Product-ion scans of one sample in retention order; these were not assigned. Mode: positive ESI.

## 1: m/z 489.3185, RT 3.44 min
peak_list <- data.frame(mz = c(89.058, 133.084, 135.047, 175.094, 177.112, 195.128, 196.122, 221.136, 233.018, 240.118, 251.077, 262.127, 276.143, 277.101, 284.150, 298.173, 304.141, 315.185, 321.133, 328.667, 374.169, 394.192, 399.019, 439.006, 461.252, 469.255, 481.296, 483.273),
  intensity = c(55, 70, 38, 35, 100, 32, 43, 45, 28, 58, 44, 37, 29, 34, 33, 31, 31, 32, 33, 34, 31, 35, 33, 38, 34, 28, 45, 67))

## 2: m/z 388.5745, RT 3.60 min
peak_list <- data.frame(mz = c(87.046, 89.060, 90.065, 102.070, 107.074, 111.074, 111.109, 117.092, 124.082, 133.087, 134.092, 146.095, 155.100, 164.104, 175.096, 177.113, 177.194, 178.113, 199.119, 212.996, 219.126, 221.138, 237.098, 239.149, 283.180, 291.860, 327.205, 353.221),
  intensity = c(9, 100, 4, 4, 5, 3, 4, 3, 6, 86, 9, 7, 13, 3, 8, 46, 3, 13, 3, 4, 5, 12, 3, 10, 18, 3, 11, 4))

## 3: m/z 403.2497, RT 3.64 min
peak_list <- data.frame(mz = c(87.061, 89.060, 102.070, 115.076, 124.082, 133.087, 133.118, 146.099, 155.103, 173.046, 175.096, 177.113, 178.119, 191.062, 196.136, 208.132, 221.136, 239.147, 283.177, 284.195, 323.097, 327.206, 327.953, 330.114, 331.092, 350.895, 368.129, 383.150),
  intensity = c(7, 60, 9, 5, 6, 100, 5, 6, 6, 5, 10, 33, 6, 5, 5, 6, 15, 8, 14, 8, 5, 8, 5, 9, 5, 8, 5, 5))

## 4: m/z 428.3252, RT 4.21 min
peak_list <- data.frame(mz = c(89.056, 102.069, 103.075, 117.094, 125.043, 131.069, 145.084, 146.091, 147.104, 161.144, 177.112, 179.126, 205.152, 221.140, 223.155, 269.185, 297.140, 315.846, 316.880, 320.891, 327.199, 341.212, 354.804, 355.252, 369.201, 385.242, 426.246, 428.327),
  intensity = c(36, 20, 100, 60, 19, 26, 21, 14, 38, 18, 34, 16, 15, 25, 21, 17, 13, 23, 21, 17, 28, 30, 14, 19, 13, 13, 26, 85))

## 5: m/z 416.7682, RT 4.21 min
peak_list <- data.frame(mz = c(89.063, 103.074, 109.075, 117.089, 121.082, 131.072, 133.085, 136.093, 147.101, 148.108, 151.084, 158.095, 169.084, 174.036, 177.108, 189.163, 191.129, 194.126, 195.108, 207.060, 229.079, 246.142, 251.083, 351.375, 355.108, 365.201, 377.223, 384.983),
  intensity = c(29, 100, 27, 78, 25, 22, 35, 21, 43, 24, 21, 21, 23, 32, 56, 25, 24, 27, 26, 23, 21, 34, 46, 26, 21, 27, 27, 27))

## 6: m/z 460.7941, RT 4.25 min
peak_list <- data.frame(mz = c(89.058, 103.075, 107.073, 117.092, 131.073, 133.085, 147.103, 161.119, 162.111, 177.112, 191.131, 221.142, 224.137, 233.072, 235.159, 239.133, 279.183, 282.209, 311.205, 312.184, 353.214, 439.247, 448.190, 448.681, 449.182, 459.293),
  intensity = c(24, 100, 9, 41, 18, 38, 54, 8, 8, 19, 10, 14, 13, 9, 8, 8, 9, 8, 10, 9, 8, 8, 13, 20, 11, 11))

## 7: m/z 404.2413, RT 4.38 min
peak_list <- data.frame(mz = c(89.058, 103.076, 133.089, 145.068, 147.100, 158.092, 161.117, 195.119, 209.071, 209.140, 227.101, 245.149, 259.140, 261.105, 311.204, 377.208, 401.727, 402.242, 402.737, 404.238),
  intensity = c(5, 26, 7, 3, 8, 4, 5, 3, 4, 5, 3, 3, 3, 3, 3, 4, 9, 5, 4, 100))

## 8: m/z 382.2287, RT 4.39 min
peak_list <- data.frame(mz = c(89.063, 103.075, 117.090, 147.101, 158.090, 169.115, 177.116, 194.120, 223.149, 253.167, 256.928, 264.852, 267.185, 281.891, 299.192, 299.914, 303.201, 323.194, 341.910, 343.200, 349.888, 352.868, 358.801, 375.343, 379.223, 379.721, 380.217, 382.226),
  intensity = c(16, 48, 30, 9, 8, 16, 12, 8, 8, 11, 10, 10, 9, 15, 8, 7, 11, 8, 10, 8, 10, 8, 9, 10, 9, 15, 25, 100))

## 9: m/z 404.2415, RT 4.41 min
peak_list <- data.frame(mz = c(85.062, 103.074, 117.092, 147.104, 150.094, 183.095, 187.087, 195.108, 207.057, 231.138, 233.069, 239.147, 245.212, 246.150, 253.076, 255.149, 257.126, 259.827, 274.182, 290.911, 329.189, 363.200, 402.232, 404.239),
  intensity = c(10, 71, 58, 25, 11, 8, 8, 9, 11, 13, 12, 11, 11, 10, 8, 11, 17, 18, 13, 8, 15, 8, 14, 100))

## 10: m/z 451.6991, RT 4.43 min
peak_list <- data.frame(mz = c(133.086, 149.128, 170.995, 175.145, 186.989, 187.991, 201.165, 214.987, 232.995, 251.003, 261.152, 263.161, 293.016, 305.019, 311.026, 349.011, 367.018, 369.245, 407.332, 409.037, 431.188, 431.686, 440.189, 440.691, 441.193, 448.769, 449.265, 449.766),
  intensity = c(9, 7, 7, 6, 8, 6, 7, 18, 29, 13, 10, 7, 12, 9, 11, 9, 7, 6, 12, 9, 28, 11, 100, 65, 14, 22, 17, 9))

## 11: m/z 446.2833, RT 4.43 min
peak_list <- data.frame(mz = c(89.060, 103.076, 117.091, 133.087, 147.103, 158.092, 161.118, 173.117, 175.092, 177.112, 187.115, 189.041, 191.128, 199.094, 207.056, 221.139, 224.133, 231.137, 235.156, 253.156, 267.181, 309.192, 359.197, 403.229, 421.243, 446.285),
  intensity = c(9, 100, 50, 23, 40, 10, 17, 6, 9, 13, 8, 6, 13, 8, 7, 6, 11, 6, 6, 6, 7, 6, 6, 7, 9, 17))

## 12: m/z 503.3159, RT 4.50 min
peak_list <- data.frame(mz = c(87.046, 89.061, 101.060, 103.076, 104.077, 117.091, 118.094, 124.079, 131.106, 133.087, 147.101, 161.116, 165.082, 175.098, 177.112, 191.127, 194.123, 202.115, 206.134, 207.059, 221.151, 265.167, 281.200, 287.111, 312.370, 320.158, 389.853, 470.277),
  intensity = c(8, 31, 7, 100, 8, 67, 7, 13, 9, 51, 32, 11, 7, 9, 47, 15, 6, 9, 10, 8, 12, 7, 7, 6, 7, 7, 7, 7))

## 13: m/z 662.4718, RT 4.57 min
peak_list <- data.frame(mz = c(89.056, 101.059, 103.076, 104.081, 117.090, 133.085, 144.077, 147.103, 148.112, 151.100, 161.093, 161.118, 173.099, 177.112, 180.106, 191.135, 205.142, 233.174, 267.189, 281.198, 366.268, 369.257, 375.036, 567.308, 567.623, 623.280, 653.373, 662.468),
  intensity = c(2, 2, 13, 2, 6, 1, 1, 7, 1, 1, 1, 4, 1, 1, 1, 2, 2, 1, 2, 1, 1, 1, 1, 1, 1, 1, 1, 100))

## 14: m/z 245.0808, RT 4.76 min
peak_list <- data.frame(mz = c(101.062, 172.967, 185.946, 227.199, 245.082),
  intensity = c(5, 8, 1, 11, 100))

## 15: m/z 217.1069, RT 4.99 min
peak_list <- data.frame(mz = c(157.082, 163.069, 175.087, 186.018, 192.988, 198.960, 217.104),
  intensity = c(7, 10, 10, 8, 8, 17, 100))

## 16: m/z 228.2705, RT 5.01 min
peak_list <- data.frame(mz = c(212.236, 228.269),
  intensity = c(1, 100))

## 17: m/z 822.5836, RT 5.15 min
peak_list <- data.frame(mz = c(89.060, 101.059, 103.075, 117.091, 118.095, 131.105, 133.088, 134.093, 143.108, 147.101, 161.119, 165.117, 175.132, 177.110, 205.153, 223.154, 267.150, 277.212, 283.174, 435.290, 511.310, 586.127, 601.359, 701.420, 739.036, 815.608, 820.033, 822.575),
  intensity = c(2, 2, 8, 7, 3, 4, 2, 1, 1, 5, 4, 2, 2, 2, 2, 1, 1, 1, 1, 1, 1, 1, 1, 1, 1, 1, 2, 100))

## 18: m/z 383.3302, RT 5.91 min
peak_list <- data.frame(mz = c(83.061, 121.044, 179.009, 217.073, 217.160, 225.155, 238.221, 259.158, 305.169, 306.881, 308.293, 309.105, 309.296, 309.686, 309.795, 309.823, 325.169, 337.160, 338.997, 347.256, 349.151, 349.168, 365.306, 366.301, 367.147, 367.305, 373.348, 381.265),
  intensity = c(7, 11, 8, 8, 6, 7, 5, 9, 4, 5, 100, 5, 31, 5, 3, 3, 9, 4, 5, 6, 9, 8, 8, 7, 13, 14, 8, 7))

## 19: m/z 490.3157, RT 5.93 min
peak_list <- data.frame(mz = c(103.074, 104.077, 107.085, 117.091, 131.107, 133.087, 143.109, 147.101, 165.102, 177.114, 194.120, 213.111, 245.155, 246.150, 252.163, 255.155, 263.088, 340.222, 387.234, 402.209, 415.267, 428.875, 476.306, 487.302, 487.816, 488.301, 490.313),
  intensity = c(6, 4, 3, 10, 13, 5, 5, 8, 3, 3, 4, 3, 3, 3, 5, 4, 3, 3, 3, 3, 3, 3, 3, 14, 14, 11, 100))

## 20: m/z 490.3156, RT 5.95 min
peak_list <- data.frame(mz = c(89.061, 103.082, 117.091, 118.091, 131.110, 133.084, 158.115, 161.116, 172.106, 175.132, 179.115, 187.093, 188.087, 191.133, 198.110, 199.101, 201.130, 221.141, 230.146, 239.123, 260.166, 267.177, 352.329, 360.873, 463.837, 473.551, 487.806, 488.313),
  intensity = c(33, 24, 100, 20, 43, 53, 20, 29, 21, 34, 47, 26, 26, 28, 24, 24, 34, 21, 22, 27, 28, 25, 21, 21, 25, 28, 91, 24))

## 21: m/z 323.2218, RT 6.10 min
peak_list <- data.frame(mz = c(245.007, 277.109, 277.185, 283.884, 288.031, 291.694, 303.928, 306.128, 316.213, 317.110, 321.245, 323.222),
  intensity = c(8, 9, 9, 12, 8, 13, 20, 12, 5, 6, 8, 100))

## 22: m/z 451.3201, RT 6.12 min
peak_list <- data.frame(mz = c(87.052, 89.060, 103.074, 107.072, 112.038, 133.104, 137.138, 155.110, 158.116, 159.117, 161.059, 183.172, 191.127, 194.902, 221.144, 269.158, 286.235, 294.211, 301.207, 325.174, 343.190, 361.364, 375.196, 379.234, 429.747, 433.179, 435.203, 451.320),
  intensity = c(4, 7, 5, 4, 16, 4, 4, 5, 7, 5, 6, 5, 8, 4, 5, 4, 6, 9, 4, 4, 6, 4, 4, 4, 4, 4, 4, 100))

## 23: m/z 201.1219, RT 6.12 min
peak_list <- data.frame(mz = c(111.081, 111.121, 113.987, 131.995, 136.953, 150.006, 168.019, 173.025, 191.034, 198.077),
  intensity = c(23, 20, 100, 21, 24, 76, 46, 15, 20, 10))

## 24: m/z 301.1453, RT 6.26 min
peak_list <- data.frame(mz = c(187.111, 239.080, 245.082, 251.908, 261.026, 275.146, 278.187, 283.167, 293.155, 299.140, 301.142),
  intensity = c(13, 9, 10, 3, 5, 7, 7, 8, 7, 17, 100))

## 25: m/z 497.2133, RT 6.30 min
peak_list <- data.frame(mz = c(87.082, 95.083, 117.095, 144.979, 193.113, 224.131, 228.971, 236.153, 239.095, 254.951, 257.109, 272.962, 275.117, 285.257, 290.967, 293.121, 294.150, 303.116, 309.280, 323.079, 337.663, 341.098, 359.875, 385.090, 403.094, 495.333, 495.652, 497.210),
  intensity = c(7, 8, 12, 10, 7, 7, 10, 7, 7, 12, 9, 9, 18, 6, 11, 26, 8, 8, 7, 11, 7, 6, 8, 10, 19, 7, 18, 100))

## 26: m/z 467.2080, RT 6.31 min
peak_list <- data.frame(mz = c(117.085, 161.117, 177.111, 178.115, 196.950, 198.966, 227.197, 228.205, 237.195, 260.974, 267.948, 274.892, 291.118, 304.058, 311.088, 337.079, 355.084, 386.290, 388.260, 398.879, 427.490, 428.216, 446.878, 450.328, 451.355, 455.277, 464.279, 467.206),
  intensity = c(7, 6, 13, 6, 5, 17, 15, 13, 7, 6, 6, 8, 7, 6, 17, 7, 33, 7, 5, 6, 6, 9, 6, 6, 9, 6, 11, 100))

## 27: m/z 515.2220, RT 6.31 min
peak_list <- data.frame(mz = c(103.075, 126.945, 129.099, 141.057, 160.076, 257.108, 263.095, 272.956, 275.116, 285.100, 290.967, 293.129, 294.123, 309.279, 323.120, 339.986, 341.091, 347.102, 350.071, 385.098, 481.265, 497.214, 498.214, 498.346, 499.217, 507.487, 508.310, 515.216),
  intensity = c(10, 11, 11, 10, 11, 26, 13, 13, 13, 10, 12, 39, 10, 29, 9, 9, 12, 10, 13, 12, 10, 100, 24, 11, 11, 10, 10, 85))

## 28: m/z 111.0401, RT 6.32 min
peak_list <- data.frame(mz = c(87.002, 88.024, 91.084, 92.943, 97.028, 99.013, 100.018),
  intensity = c(31, 27, 12, 23, 45, 100, 46))

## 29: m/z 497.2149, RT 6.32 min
peak_list <- data.frame(mz = c(107.070, 126.969, 205.114, 210.955, 239.097, 257.104, 275.116, 285.101, 290.966, 293.127, 302.903, 305.073, 309.201, 309.281, 315.851, 320.883, 321.104, 340.717, 378.895, 387.895, 408.243, 437.850, 451.264, 462.983, 465.184, 465.253, 474.211, 497.209),
  intensity = c(16, 18, 21, 14, 42, 17, 36, 14, 26, 100, 14, 37, 22, 29, 23, 23, 15, 15, 22, 17, 20, 14, 21, 17, 15, 14, 17, 91))

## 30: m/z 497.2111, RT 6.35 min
peak_list <- data.frame(mz = c(99.085, 103.081, 174.939, 194.043, 197.075, 205.047, 228.968, 257.110, 268.259, 273.960, 275.117, 293.130, 293.863, 299.906, 307.974, 323.101, 359.697, 369.149, 377.282, 391.344, 398.852, 403.867, 428.463, 447.253, 455.163, 479.193, 495.037, 497.211),
  intensity = c(18, 21, 14, 21, 18, 15, 25, 33, 15, 17, 21, 38, 14, 18, 16, 20, 18, 16, 18, 24, 19, 21, 16, 20, 16, 23, 19, 100))

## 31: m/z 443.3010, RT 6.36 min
peak_list <- data.frame(mz = c(103.076, 147.102, 176.110, 183.075, 190.956, 202.969, 208.058, 220.979, 255.978, 264.147, 266.252, 271.142, 273.849, 285.202, 307.217, 308.294, 309.297, 310.303, 311.317, 320.182, 321.116, 384.162, 391.232, 403.153, 403.788, 409.185, 419.175, 443.302),
  intensity = c(12, 12, 9, 10, 8, 19, 11, 12, 11, 9, 8, 10, 12, 11, 9, 100, 25, 34, 13, 13, 8, 12, 9, 8, 8, 8, 14, 49))

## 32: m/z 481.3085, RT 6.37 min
peak_list <- data.frame(mz = c(89.060, 102.067, 103.074, 129.102, 133.086, 164.108, 177.112, 265.161, 273.092, 300.673, 329.183, 337.169, 337.676, 350.899, 351.174, 357.225, 365.106, 365.861, 371.229, 416.255, 419.167, 429.292, 430.851, 461.800, 465.285, 478.302, 479.292, 481.307),
  intensity = c(19, 24, 17, 20, 13, 20, 20, 19, 14, 27, 19, 14, 20, 13, 17, 13, 18, 20, 21, 15, 13, 13, 12, 19, 22, 29, 28, 100))

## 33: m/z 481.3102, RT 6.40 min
peak_list <- data.frame(mz = c(101.059, 133.086, 177.115, 199.091, 213.114, 214.092, 251.072, 297.840, 330.316, 331.145, 331.678, 337.171, 337.676, 343.877, 346.257, 358.697, 366.873, 373.896, 383.315, 405.216, 419.220, 428.842, 435.215, 440.212, 468.965, 475.336, 477.286, 479.297),
  intensity = c(60, 42, 40, 38, 33, 39, 33, 39, 55, 42, 50, 37, 100, 65, 31, 64, 35, 36, 33, 37, 33, 38, 61, 38, 33, 49, 31, 69))

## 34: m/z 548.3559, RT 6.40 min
peak_list <- data.frame(mz = c(81.040, 89.058, 95.089, 103.075, 117.090, 162.110, 173.114, 188.101, 194.116, 249.167, 257.142, 296.296, 305.250, 309.286, 310.282, 313.192, 378.379, 442.845, 452.001, 485.360, 505.674, 526.304, 527.306, 537.138, 537.986, 546.371, 546.412, 548.350),
  intensity = c(5, 5, 5, 4, 9, 5, 9, 5, 6, 5, 6, 5, 5, 8, 6, 5, 6, 5, 8, 6, 7, 5, 6, 6, 7, 12, 7, 100))

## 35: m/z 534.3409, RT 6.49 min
peak_list <- data.frame(mz = c(100.120, 133.086, 151.143, 194.105, 195.129, 199.093, 233.069, 242.095, 243.119, 257.254, 259.087, 262.921, 283.177, 306.347, 318.193, 321.177, 329.187, 339.899, 397.048, 475.450, 477.274, 523.841, 531.332, 531.387, 531.833, 532.330, 532.391, 534.336),
  intensity = c(5, 7, 4, 5, 6, 4, 4, 5, 4, 5, 4, 4, 4, 4, 4, 4, 4, 4, 4, 4, 5, 10, 13, 11, 11, 5, 8, 100))

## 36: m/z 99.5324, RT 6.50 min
peak_list <- data.frame(mz = c(79.019, 87.004, 88.025, 97.033),
  intensity = c(35, 33, 100, 35))

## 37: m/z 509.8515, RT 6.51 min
peak_list <- data.frame(mz = c(81.070, 101.060, 109.103, 117.092, 177.111, 191.128, 205.144, 210.117, 267.167, 284.356, 303.181, 320.175, 391.939, 393.174, 399.258, 415.264, 428.820, 441.002, 441.875, 485.294, 489.206, 493.283, 496.396, 498.488, 499.073, 507.334, 507.501, 508.004),
  intensity = c(56, 62, 65, 78, 80, 53, 70, 78, 59, 92, 54, 76, 56, 63, 53, 84, 60, 58, 84, 59, 53, 66, 49, 100, 56, 54, 91, 98))

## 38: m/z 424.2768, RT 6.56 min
peak_list <- data.frame(mz = c(95.084, 172.912, 198.195, 207.092, 213.224, 226.218, 271.988, 272.850, 276.128, 276.934, 281.179, 284.185, 306.207, 308.290, 308.923, 322.308, 324.325, 330.306, 332.868, 333.182, 355.332, 381.208, 382.268, 388.858, 405.322, 409.044, 421.768, 422.256),
  intensity = c(44, 60, 84, 64, 56, 65, 60, 79, 91, 32, 57, 55, 59, 31, 57, 39, 41, 40, 63, 84, 46, 43, 34, 54, 44, 69, 57, 100))

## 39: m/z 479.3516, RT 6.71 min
peak_list <- data.frame(mz = c(84.042, 112.041, 115.050, 117.094, 123.084, 129.067, 155.068, 158.123, 191.128, 239.091, 269.151, 282.095, 283.261, 284.130, 319.256, 322.239, 360.189, 381.281, 383.026, 404.242, 415.353, 417.325, 426.457, 429.014, 477.193, 477.236, 477.353, 479.347),
  intensity = c(7, 37, 8, 10, 7, 9, 7, 10, 8, 9, 7, 9, 9, 7, 8, 33, 8, 7, 11, 13, 9, 8, 7, 8, 8, 7, 9, 100))

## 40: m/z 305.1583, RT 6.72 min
peak_list <- data.frame(mz = c(107.088, 145.085, 194.131, 210.056, 239.081, 260.921, 305.155),
  intensity = c(1, 15, 9, 6, 7, 9, 100))

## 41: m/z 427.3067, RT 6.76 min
peak_list <- data.frame(mz = c(137.128, 151.026, 152.048, 166.125, 191.041, 233.226, 262.210, 272.894, 281.131, 281.178, 293.900, 308.295, 310.311, 317.201, 329.176, 365.192, 380.292, 381.263, 383.299, 391.846, 399.365, 407.351, 409.258, 411.313, 423.169, 425.211, 425.286, 427.303),
  intensity = c(3, 11, 10, 14, 4, 11, 3, 3, 4, 12, 11, 9, 11, 14, 9, 10, 10, 9, 7, 5, 10, 15, 8, 28, 5, 100, 10, 92))

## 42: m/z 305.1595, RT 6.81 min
peak_list <- data.frame(mz = c(117.092, 137.059, 173.080, 178.895, 231.930, 265.082, 274.876, 288.105, 290.166, 292.927, 305.157),
  intensity = c(7, 7, 11, 7, 8, 4, 8, 7, 10, 9, 100))

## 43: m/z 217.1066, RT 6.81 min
peak_list <- data.frame(mz = c(114.989, 151.146, 167.027, 168.025, 204.064, 217.104),
  intensity = c(12, 8, 11, 8, 2, 100))

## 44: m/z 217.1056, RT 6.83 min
peak_list <- data.frame(mz = c(174.130, 200.145, 217.105),
  intensity = c(11, 9, 100))

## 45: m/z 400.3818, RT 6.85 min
peak_list <- data.frame(mz = c(147.066, 175.116, 187.004, 208.130, 209.135, 225.167, 265.941, 268.267, 270.114, 283.273, 284.907, 300.849, 311.295, 312.301, 313.302, 317.199, 334.201, 339.218, 353.173, 355.219, 360.225, 363.301, 374.409, 381.303, 385.298, 398.243, 398.735, 400.380),
  intensity = c(8, 5, 4, 6, 6, 6, 7, 5, 4, 6, 6, 7, 86, 14, 4, 10, 5, 6, 6, 5, 8, 14, 5, 5, 14, 25, 5, 100))

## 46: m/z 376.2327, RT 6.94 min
peak_list <- data.frame(mz = c(97.101, 117.091, 137.137, 189.048, 191.129, 245.067, 257.125, 281.090, 283.264, 296.300, 301.273, 302.184, 307.099, 354.218, 357.248, 359.280, 363.131, 368.878, 376.230),
  intensity = c(12, 5, 4, 10, 21, 12, 16, 11, 5, 11, 12, 8, 11, 14, 9, 3, 7, 12, 100))

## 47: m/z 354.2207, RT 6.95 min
peak_list <- data.frame(mz = c(118.086, 163.146, 182.068, 213.087, 235.101, 257.172, 263.075, 263.236, 277.105, 283.265, 284.270, 293.091, 313.291, 332.206, 345.205, 350.307, 354.218),
  intensity = c(18, 7, 33, 39, 33, 32, 28, 13, 41, 13, 22, 22, 22, 20, 6, 7, 100))

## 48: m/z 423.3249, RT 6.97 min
peak_list <- data.frame(mz = c(121.099, 141.067, 142.050, 159.075, 160.082, 166.166, 201.110, 212.105, 233.071, 243.108, 247.247, 269.163, 271.187, 272.827, 283.259, 307.110, 308.290, 308.334, 315.122, 331.326, 355.188, 387.313, 398.225, 401.239, 403.315, 407.324, 421.265, 423.323),
  intensity = c(18, 100, 51, 23, 11, 15, 18, 15, 11, 17, 36, 17, 13, 12, 32, 17, 32, 10, 9, 4, 4, 11, 12, 13, 14, 23, 19, 88))

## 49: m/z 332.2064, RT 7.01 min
peak_list <- data.frame(mz = c(81.069, 138.044, 160.059, 164.964, 183.085, 197.029, 213.090, 219.050, 240.233, 249.069, 253.057, 275.063, 283.248, 283.265, 283.295, 290.960, 313.273, 319.104, 332.204),
  intensity = c(33, 25, 18, 6, 23, 13, 12, 13, 14, 16, 7, 13, 16, 25, 11, 18, 11, 14, 100))

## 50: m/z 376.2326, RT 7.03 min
peak_list <- data.frame(mz = c(145.017, 160.053, 164.039, 185.130, 197.067, 219.065, 221.215, 235.159, 253.190, 255.221, 256.203, 257.111, 263.079, 283.266, 284.264, 285.278, 301.180, 314.212, 319.129, 324.213, 330.856, 341.204, 346.281, 374.216, 376.228),
  intensity = c(21, 16, 20, 17, 20, 14, 12, 11, 22, 4, 10, 20, 9, 36, 7, 12, 13, 10, 8, 17, 8, 6, 19, 17, 100))

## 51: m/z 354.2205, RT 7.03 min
peak_list <- data.frame(mz = c(160.055, 180.069, 182.068, 204.081, 207.049, 231.054, 235.110, 245.062, 246.081, 280.185, 283.260, 293.113, 293.243, 308.910, 313.073, 313.299, 314.202, 331.274, 337.215, 337.282, 354.220),
  intensity = c(20, 9, 8, 9, 9, 8, 22, 2, 6, 11, 10, 7, 8, 10, 6, 5, 6, 5, 8, 12, 100))

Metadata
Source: Homo sapiens
MS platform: maXis
Study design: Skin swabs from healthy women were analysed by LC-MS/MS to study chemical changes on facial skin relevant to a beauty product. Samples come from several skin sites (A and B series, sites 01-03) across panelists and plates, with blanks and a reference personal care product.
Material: facial skin swab
Method: C18 reverse phase, ESI positive, maXis
Clinical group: healthy
Extract: ethanol-water 1:1
Dataset: Shiseido skin samples
Keywords: skin, beauty products
